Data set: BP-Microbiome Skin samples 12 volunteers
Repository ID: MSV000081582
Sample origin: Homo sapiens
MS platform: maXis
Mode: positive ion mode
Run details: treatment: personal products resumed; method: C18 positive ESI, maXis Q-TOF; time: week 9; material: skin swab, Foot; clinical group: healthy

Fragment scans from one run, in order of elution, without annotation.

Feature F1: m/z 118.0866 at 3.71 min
118.084 = 100%
100.927 = 13%
88.044 = 1%

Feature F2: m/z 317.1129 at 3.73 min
283.195 = 80%
283.148 = 80%
262.099 = 100%
261.099 = 86%
209.080 = 78%
185.035 = 96%
157.099 = 77%
149.058 = 94%
147.082 = 81%
107.087 = 85%

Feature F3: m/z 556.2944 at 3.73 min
554.362 = 38%
553.027 = 39%
539.243 = 35%
362.951 = 35%
350.200 = 35%
323.170 = 56%
313.184 = 35%
217.107 = 36%
217.074 = 38%
140.068 = 100%

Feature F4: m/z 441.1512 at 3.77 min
441.150 = 100%
402.984 = 31%
383.056 = 31%
373.232 = 32%
287.180 = 29%
267.150 = 31%
249.045 = 30%
248.067 = 31%
220.134 = 32%
194.068 = 34%

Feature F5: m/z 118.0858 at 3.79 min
118.085 = 100%
81.629 = 2%

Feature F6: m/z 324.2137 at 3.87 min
307.180 = 75%
306.095 = 68%
286.210 = 69%
260.085 = 76%
225.147 = 63%
214.082 = 74%
211.062 = 100%
197.092 = 82%
143.106 = 65%
141.089 = 75%

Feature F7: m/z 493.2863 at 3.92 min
491.259 = 100%
478.290 = 51%
456.361 = 51%
435.230 = 52%
266.099 = 59%
235.131 = 48%
232.162 = 51%
231.134 = 50%
161.096 = 48%
151.112 = 53%

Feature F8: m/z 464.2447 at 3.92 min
447.222 = 69%
411.199 = 68%
373.114 = 73%
285.169 = 74%
255.099 = 63%
227.127 = 100%
173.102 = 78%
153.083 = 72%
133.086 = 68%
121.042 = 72%

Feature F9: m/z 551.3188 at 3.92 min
551.319 = 66%
551.312 = 100%
549.286 = 60%
355.203 = 68%
318.689 = 68%
307.124 = 71%
287.186 = 75%
184.088 = 63%
177.110 = 67%
104.107 = 71%

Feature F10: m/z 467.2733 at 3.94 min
467.273 = 100%
329.122 = 22%
293.204 = 25%
293.126 = 26%
253.146 = 27%
241.162 = 29%
211.163 = 28%
145.046 = 22%
139.050 = 36%
121.043 = 25%

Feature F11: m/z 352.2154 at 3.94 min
352.216 = 67%
333.206 = 76%
321.107 = 64%
319.154 = 64%
307.253 = 74%
293.187 = 64%
247.166 = 77%
245.198 = 67%
175.116 = 64%
153.096 = 100%

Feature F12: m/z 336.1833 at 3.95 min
336.188 = 76%
235.128 = 75%
227.024 = 94%
213.115 = 65%
207.170 = 65%
197.084 = 73%
163.077 = 63%
125.098 = 65%
122.112 = 80%
105.073 = 100%

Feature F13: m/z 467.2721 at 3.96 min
467.274 = 100%
465.257 = 25%
450.246 = 16%
299.188 = 16%
219.044 = 15%
217.127 = 15%
147.102 = 19%
139.049 = 20%
121.042 = 16%
85.952 = 15%

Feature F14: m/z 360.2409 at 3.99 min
343.190 = 46%
325.210 = 62%
307.183 = 48%
292.102 = 56%
209.115 = 49%
171.125 = 48%
164.083 = 60%
163.075 = 100%
149.057 = 51%
143.068 = 52%

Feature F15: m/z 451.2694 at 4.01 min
451.267 = 100%
449.213 = 32%
449.169 = 48%
433.258 = 43%
403.231 = 39%
293.133 = 32%
238.113 = 31%
211.135 = 36%
157.084 = 35%
119.091 = 37%

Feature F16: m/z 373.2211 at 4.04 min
359.149 = 58%
356.204 = 52%
295.151 = 49%
258.076 = 49%
221.188 = 54%
221.079 = 46%
171.099 = 46%
163.095 = 54%
137.059 = 100%
111.080 = 49%

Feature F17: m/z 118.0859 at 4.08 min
118.086 = 100%
76.028 = 14%

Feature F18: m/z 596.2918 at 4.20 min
561.240 = 57%
455.254 = 40%
452.230 = 40%
345.159 = 51%
327.137 = 47%
278.186 = 100%
217.102 = 72%
213.141 = 38%
183.068 = 45%
173.078 = 65%

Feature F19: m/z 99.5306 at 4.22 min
97.025 = 37%
88.023 = 100%
79.015 = 53%

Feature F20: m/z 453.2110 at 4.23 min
453.206 = 100%
451.265 = 68%
434.264 = 29%
329.223 = 20%
324.103 = 22%
305.173 = 26%
209.075 = 21%
169.126 = 22%
167.113 = 21%
101.057 = 33%

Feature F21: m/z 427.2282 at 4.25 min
427.231 = 100%
395.192 = 21%
393.262 = 29%
391.242 = 19%
309.148 = 19%
302.190 = 23%
239.129 = 21%
217.139 = 22%
169.095 = 30%
143.103 = 22%

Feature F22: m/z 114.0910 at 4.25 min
114.091 = 100%
97.072 = 21%

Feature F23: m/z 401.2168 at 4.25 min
401.221 = 100%
399.186 = 57%
369.219 = 53%
347.227 = 58%
308.094 = 48%
227.138 = 63%
153.085 = 52%
111.044 = 51%
97.107 = 57%
93.071 = 54%

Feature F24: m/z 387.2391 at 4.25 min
351.214 = 64%
343.179 = 50%
295.086 = 51%
259.220 = 59%
217.109 = 49%
209.123 = 61%
197.129 = 59%
189.111 = 100%
161.134 = 49%
107.083 = 69%

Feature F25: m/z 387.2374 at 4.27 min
353.212 = 94%
343.186 = 51%
255.051 = 49%
215.108 = 49%
192.104 = 49%
181.951 = 51%
167.108 = 100%
152.121 = 50%
125.100 = 50%
109.061 = 50%

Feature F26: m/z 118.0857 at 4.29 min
118.087 = 100%
118.034 = 15%

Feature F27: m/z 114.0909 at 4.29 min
114.093 = 100%
97.062 = 14%

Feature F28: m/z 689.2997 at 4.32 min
689.300 = 100%
618.694 = 53%
389.189 = 53%
354.233 = 53%
342.078 = 52%
305.215 = 52%
263.072 = 77%
227.182 = 43%
201.126 = 51%
104.107 = 46%

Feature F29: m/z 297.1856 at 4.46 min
297.182 = 100%
254.068 = 99%
205.104 = 40%
195.115 = 42%
189.047 = 38%
179.151 = 40%
171.143 = 47%
149.059 = 46%
143.106 = 40%
109.098 = 43%

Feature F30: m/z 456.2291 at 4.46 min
456.226 = 100%
453.699 = 13%
379.137 = 18%
337.100 = 12%
297.104 = 14%
265.150 = 14%
217.121 = 16%
214.083 = 15%
167.069 = 15%
166.038 = 18%

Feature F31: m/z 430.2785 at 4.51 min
415.234 = 100%
411.190 = 35%
315.115 = 28%
295.192 = 31%
245.142 = 35%
227.132 = 37%
213.147 = 31%
187.111 = 32%
119.049 = 29%
114.087 = 30%

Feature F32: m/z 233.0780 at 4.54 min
233.080 = 100%
217.142 = 20%
216.969 = 9%
216.015 = 2%
174.077 = 26%
161.063 = 34%
159.099 = 22%
146.015 = 2%
100.913 = 2%

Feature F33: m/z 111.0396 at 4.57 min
100.046 = 100%
99.017 = 90%
88.021 = 52%
79.015 = 90%
77.999 = 77%

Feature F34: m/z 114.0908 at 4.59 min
114.091 = 100%
114.053 = 6%
113.106 = 11%
113.060 = 13%

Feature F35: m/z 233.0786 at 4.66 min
233.079 = 100%
221.079 = 53%
215.073 = 49%
193.080 = 32%
107.858 = 55%

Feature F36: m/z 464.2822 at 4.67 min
429.249 = 82%
388.264 = 78%
297.129 = 84%
251.114 = 81%
249.100 = 98%
245.142 = 100%
226.087 = 73%
139.049 = 67%
125.098 = 78%
120.093 = 76%

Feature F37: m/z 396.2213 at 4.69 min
396.218 = 100%
394.245 = 35%
381.218 = 38%
348.197 = 32%
279.188 = 34%
207.042 = 34%
197.121 = 32%
176.152 = 36%
140.064 = 38%
95.084 = 31%

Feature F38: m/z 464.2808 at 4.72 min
411.247 = 25%
355.180 = 24%
341.100 = 51%
333.199 = 34%
324.221 = 24%
260.154 = 39%
259.150 = 31%
245.134 = 34%
195.147 = 26%
149.057 = 100%

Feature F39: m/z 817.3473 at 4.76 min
817.345 = 100%
519.676 = 43%
460.145 = 40%
381.218 = 43%
365.322 = 49%
365.279 = 68%
365.189 = 51%
351.064 = 40%
190.048 = 41%
75.045 = 38%

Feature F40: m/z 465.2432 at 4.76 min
465.237 = 58%
463.308 = 65%
429.255 = 72%
369.147 = 68%
311.218 = 51%
308.174 = 55%
241.151 = 52%
238.073 = 54%
237.073 = 59%
149.061 = 100%

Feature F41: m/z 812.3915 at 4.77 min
798.419 = 57%
605.206 = 59%
451.331 = 57%
440.104 = 56%
365.278 = 100%
308.198 = 52%
240.225 = 51%
219.059 = 57%
178.089 = 50%
173.080 = 62%

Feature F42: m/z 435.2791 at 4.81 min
433.253 = 100%
416.156 = 44%
400.224 = 58%
349.208 = 47%
341.105 = 46%
227.128 = 78%
211.141 = 47%
187.049 = 57%
109.100 = 51%
99.042 = 46%

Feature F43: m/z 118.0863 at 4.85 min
118.086 = 100%
97.849 = 2%

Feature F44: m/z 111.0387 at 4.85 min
99.010 = 100%
97.031 = 65%
88.027 = 61%
81.983 = 20%
79.015 = 65%

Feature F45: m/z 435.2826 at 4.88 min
435.285 = 100%
345.174 = 44%
283.078 = 43%
261.143 = 49%
261.100 = 43%
227.120 = 43%
210.085 = 42%
139.056 = 45%
133.102 = 46%
123.122 = 62%

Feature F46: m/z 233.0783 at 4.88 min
233.078 = 100%
217.148 = 23%
217.054 = 23%
215.972 = 18%
193.100 = 22%
189.093 = 25%
187.098 = 8%
159.066 = 31%
153.084 = 14%
137.092 = 10%

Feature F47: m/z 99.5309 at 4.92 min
91.029 = 69%
88.021 = 100%
80.989 = 68%

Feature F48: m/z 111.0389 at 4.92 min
100.037 = 65%
99.015 = 57%
97.031 = 100%
88.022 = 65%
84.883 = 66%

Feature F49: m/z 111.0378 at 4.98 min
111.038 = 74%
100.074 = 48%
100.026 = 100%
97.031 = 80%
88.023 = 88%

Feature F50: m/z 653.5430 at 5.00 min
651.443 = 38%
523.308 = 35%
463.250 = 45%
339.269 = 45%
338.265 = 100%
337.104 = 44%
335.183 = 36%
223.031 = 43%
179.034 = 38%
111.057 = 37%

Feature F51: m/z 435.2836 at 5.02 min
435.281 = 100%
433.251 = 40%
375.958 = 42%
362.134 = 47%
291.189 = 45%
290.901 = 39%
165.089 = 50%
155.124 = 44%
139.048 = 90%
121.035 = 42%

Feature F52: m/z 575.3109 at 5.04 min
540.285 = 100%
539.287 = 83%
511.124 = 50%
387.201 = 62%
252.897 = 46%
227.134 = 67%
199.096 = 50%
189.108 = 55%
177.111 = 52%
175.040 = 49%

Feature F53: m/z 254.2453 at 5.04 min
237.218 = 62%
236.232 = 100%
235.162 = 43%
224.238 = 47%
221.159 = 47%
195.141 = 52%
146.108 = 34%
96.072 = 66%
95.090 = 54%
85.097 = 53%

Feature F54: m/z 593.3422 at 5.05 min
587.459 = 64%
440.346 = 60%
399.236 = 77%
369.201 = 64%
291.200 = 61%
263.763 = 54%
261.113 = 100%
245.135 = 90%
227.124 = 89%
111.140 = 69%

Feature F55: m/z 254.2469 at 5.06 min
254.250 = 100%
239.160 = 62%
236.233 = 27%
234.976 = 36%
214.982 = 28%
195.099 = 25%
191.075 = 33%
163.080 = 36%
139.075 = 33%
93.069 = 42%

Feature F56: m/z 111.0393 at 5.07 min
100.867 = 72%
88.029 = 72%
85.020 = 68%
79.022 = 100%

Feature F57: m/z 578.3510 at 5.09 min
562.335 = 51%
543.316 = 87%
465.894 = 51%
373.223 = 100%
370.760 = 56%
355.218 = 57%
227.128 = 66%
189.114 = 77%
153.097 = 68%
139.070 = 49%

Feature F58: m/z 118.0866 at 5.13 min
118.086 = 100%
100.022 = 8%

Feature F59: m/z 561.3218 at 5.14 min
543.311 = 86%
525.308 = 100%
475.325 = 70%
412.231 = 77%
401.258 = 81%
373.223 = 82%
323.227 = 74%
213.116 = 92%
149.103 = 73%
127.953 = 73%

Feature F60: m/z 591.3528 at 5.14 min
555.306 = 100%
416.196 = 42%
349.204 = 36%
277.215 = 42%
265.182 = 38%
228.132 = 54%
227.141 = 43%
209.126 = 36%
207.067 = 38%
189.111 = 54%

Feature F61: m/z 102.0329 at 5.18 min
99.534 = 100%
88.025 = 72%

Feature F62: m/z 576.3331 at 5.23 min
399.329 = 57%
383.208 = 81%
369.139 = 61%
347.216 = 58%
277.169 = 71%
261.106 = 63%
245.142 = 62%
227.129 = 100%
213.124 = 83%
111.082 = 65%

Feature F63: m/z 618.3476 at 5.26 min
583.322 = 48%
573.978 = 45%
358.161 = 57%
261.125 = 62%
245.136 = 44%
241.196 = 48%
227.125 = 100%
226.284 = 52%
199.132 = 45%
141.103 = 45%

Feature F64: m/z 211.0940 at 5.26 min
200.988 = 39%
195.119 = 36%
175.093 = 35%
169.170 = 39%
149.059 = 100%
141.101 = 72%
105.032 = 57%
95.082 = 51%

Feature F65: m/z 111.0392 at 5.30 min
108.017 = 39%
99.028 = 55%
99.015 = 52%
98.010 = 53%
97.030 = 55%
96.007 = 41%
88.023 = 50%
87.006 = 54%
80.885 = 33%
79.017 = 100%

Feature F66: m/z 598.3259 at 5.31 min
598.329 = 100%
596.347 = 46%
531.099 = 34%
452.733 = 39%
439.174 = 42%
288.164 = 37%
279.058 = 32%
197.137 = 34%
171.104 = 35%
143.103 = 33%

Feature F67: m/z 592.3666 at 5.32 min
575.345 = 56%
557.327 = 95%
540.329 = 61%
539.322 = 67%
415.237 = 83%
387.240 = 99%
352.208 = 49%
227.130 = 77%
189.111 = 100%
146.094 = 49%

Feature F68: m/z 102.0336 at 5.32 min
97.028 = 100%
93.882 = 5%
92.063 = 25%
79.018 = 49%

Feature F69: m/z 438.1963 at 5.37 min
438.196 = 100%
436.288 = 16%
397.809 = 14%
382.931 = 11%
371.235 = 13%
363.114 = 12%
303.114 = 31%
217.121 = 11%
182.082 = 14%
173.063 = 11%

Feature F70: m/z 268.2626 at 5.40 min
268.259 = 100%
251.183 = 30%
250.254 = 25%
250.078 = 35%
250.050 = 39%
249.186 = 29%
211.135 = 38%
209.100 = 40%
191.168 = 25%
135.095 = 35%

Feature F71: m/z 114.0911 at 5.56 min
114.109 = 28%
114.090 = 100%
113.054 = 18%

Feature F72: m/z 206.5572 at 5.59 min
204.051 = 15%
200.017 = 17%
198.015 = 13%
195.051 = 32%
194.927 = 18%
178.998 = 39%
160.994 = 22%
106.039 = 34%
105.093 = 15%
105.034 = 100%

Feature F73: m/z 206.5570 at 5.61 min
204.057 = 23%
197.008 = 18%
195.105 = 28%
195.054 = 17%
179.029 = 5%
178.996 = 16%
160.993 = 20%
150.983 = 16%
105.033 = 100%

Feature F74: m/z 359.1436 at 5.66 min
359.143 = 56%
342.148 = 52%
341.134 = 100%
245.108 = 61%
190.963 = 57%
172.940 = 48%
163.076 = 66%
154.933 = 66%
149.060 = 94%
136.922 = 46%

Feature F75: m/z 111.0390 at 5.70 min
98.010 = 62%
97.033 = 100%
96.011 = 61%
88.021 = 14%
87.024 = 83%
79.019 = 57%
74.976 = 50%

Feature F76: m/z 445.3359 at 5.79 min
445.340 = 100%
405.154 = 25%
384.275 = 24%
309.206 = 25%
269.182 = 27%
269.156 = 25%
216.928 = 28%
111.044 = 28%
109.104 = 37%
98.099 = 34%

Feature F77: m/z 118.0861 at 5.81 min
118.085 = 100%
117.067 = 22%

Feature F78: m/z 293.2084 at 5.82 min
293.212 = 100%
291.122 = 44%
277.212 = 45%
275.197 = 57%
235.970 = 43%
233.084 = 35%
232.933 = 50%
207.110 = 53%
163.055 = 38%
151.110 = 38%

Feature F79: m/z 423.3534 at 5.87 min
407.345 = 20%
405.171 = 28%
372.190 = 24%
347.208 = 18%
343.676 = 28%
321.298 = 30%
320.299 = 100%
288.944 = 22%
242.916 = 21%
221.972 = 22%

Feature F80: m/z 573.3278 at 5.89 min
568.083 = 67%
563.199 = 43%
506.971 = 50%
467.328 = 55%
379.125 = 55%
321.208 = 55%
313.272 = 100%
205.158 = 50%
169.002 = 43%
139.075 = 46%

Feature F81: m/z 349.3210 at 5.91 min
349.321 = 100%
307.191 = 24%
293.170 = 21%
291.242 = 22%
273.215 = 21%
193.116 = 26%
190.169 = 19%
163.080 = 22%
140.066 = 20%
129.103 = 26%

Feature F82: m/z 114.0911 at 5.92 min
114.091 = 100%
114.066 = 48%
113.674 = 40%
113.483 = 69%
113.063 = 44%

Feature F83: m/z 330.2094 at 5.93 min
314.185 = 25%
312.228 = 30%
261.222 = 21%
255.105 = 21%
253.207 = 20%
163.073 = 27%
153.167 = 20%
149.058 = 100%
111.117 = 24%
97.097 = 25%

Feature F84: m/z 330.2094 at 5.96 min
318.143 = 20%
313.179 = 57%
294.206 = 18%
253.210 = 25%
237.224 = 21%
162.996 = 19%
149.061 = 100%
131.084 = 20%
127.145 = 21%
95.084 = 18%

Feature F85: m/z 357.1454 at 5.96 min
357.148 = 100%
355.163 = 24%
340.364 = 23%
323.248 = 21%
310.205 = 21%
293.742 = 29%
212.074 = 20%
163.075 = 21%
111.048 = 23%
97.103 = 24%

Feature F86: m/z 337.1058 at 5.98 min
337.104 = 100%
322.316 = 50%
320.296 = 44%
259.221 = 64%
254.217 = 40%
253.080 = 50%
249.064 = 50%
219.866 = 50%
215.146 = 62%
193.155 = 37%

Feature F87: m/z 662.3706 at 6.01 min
376.085 = 48%
371.251 = 39%
333.174 = 55%
253.213 = 100%
251.171 = 41%
241.033 = 41%
238.140 = 46%
210.131 = 45%
143.082 = 39%
128.909 = 52%

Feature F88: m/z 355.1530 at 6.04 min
355.154 = 100%
349.226 = 44%
220.937 = 45%
214.147 = 47%
213.145 = 50%
170.203 = 72%
159.069 = 61%
155.139 = 48%
151.110 = 49%
117.073 = 50%

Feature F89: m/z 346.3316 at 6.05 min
346.330 = 100%
328.087 = 24%
327.177 = 26%
310.307 = 50%
294.683 = 24%
289.113 = 24%
249.262 = 38%
248.258 = 26%
171.115 = 24%
95.104 = 27%

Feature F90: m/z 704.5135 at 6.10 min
704.518 = 100%
701.407 = 23%
635.451 = 24%
541.023 = 24%
441.302 = 29%
403.244 = 23%
379.303 = 23%
289.158 = 27%
177.115 = 34%
89.059 = 25%

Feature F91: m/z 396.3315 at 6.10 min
388.766 = 59%
380.305 = 96%
379.304 = 68%
274.146 = 51%
239.149 = 58%
177.111 = 55%
151.099 = 55%
145.046 = 90%
133.110 = 62%
89.063 = 100%

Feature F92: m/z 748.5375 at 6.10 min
748.545 = 100%
746.486 = 32%
732.519 = 31%
561.356 = 32%
352.137 = 29%
296.160 = 27%
248.127 = 28%
221.141 = 27%
134.097 = 26%
133.088 = 30%

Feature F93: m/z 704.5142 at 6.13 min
704.512 = 18%
669.330 = 6%
613.376 = 7%
366.139 = 21%
365.190 = 6%
365.136 = 100%
343.154 = 15%
185.120 = 6%
163.074 = 23%
133.083 = 16%

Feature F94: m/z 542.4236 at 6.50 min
542.417 = 100%
525.401 = 48%
460.742 = 36%
226.949 = 31%
187.917 = 36%
133.106 = 37%
133.086 = 54%
124.084 = 33%
91.059 = 33%
89.061 = 53%

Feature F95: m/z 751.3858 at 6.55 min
751.387 = 100%
748.472 = 9%
747.382 = 11%
742.677 = 10%
691.408 = 9%
671.492 = 10%
651.442 = 10%
649.458 = 16%
631.440 = 12%
280.186 = 8%

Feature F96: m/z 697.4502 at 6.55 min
691.977 = 30%
601.471 = 35%
600.466 = 100%
425.276 = 34%
321.210 = 43%
303.103 = 33%
257.241 = 72%
178.120 = 32%
177.114 = 29%
146.094 = 30%

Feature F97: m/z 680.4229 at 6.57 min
678.614 = 46%
678.475 = 100%
583.401 = 42%
582.895 = 45%
291.230 = 65%
269.103 = 51%
268.220 = 39%
177.110 = 39%
135.961 = 43%
133.084 = 72%

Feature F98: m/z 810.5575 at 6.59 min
810.559 = 100%
793.509 = 41%
304.097 = 25%
291.227 = 67%
286.964 = 24%
272.148 = 33%
155.092 = 23%
134.088 = 38%
131.071 = 23%
89.063 = 29%

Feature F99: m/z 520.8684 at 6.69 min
371.175 = 23%
288.175 = 23%
265.158 = 39%
221.136 = 42%
213.229 = 25%
210.151 = 23%
184.073 = 25%
177.109 = 37%
133.085 = 54%
89.059 = 100%

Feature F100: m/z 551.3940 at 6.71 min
549.452 = 50%
543.893 = 51%
543.377 = 100%
542.877 = 63%
458.786 = 49%
309.189 = 52%
177.112 = 68%
133.089 = 76%
102.068 = 50%
89.060 = 84%
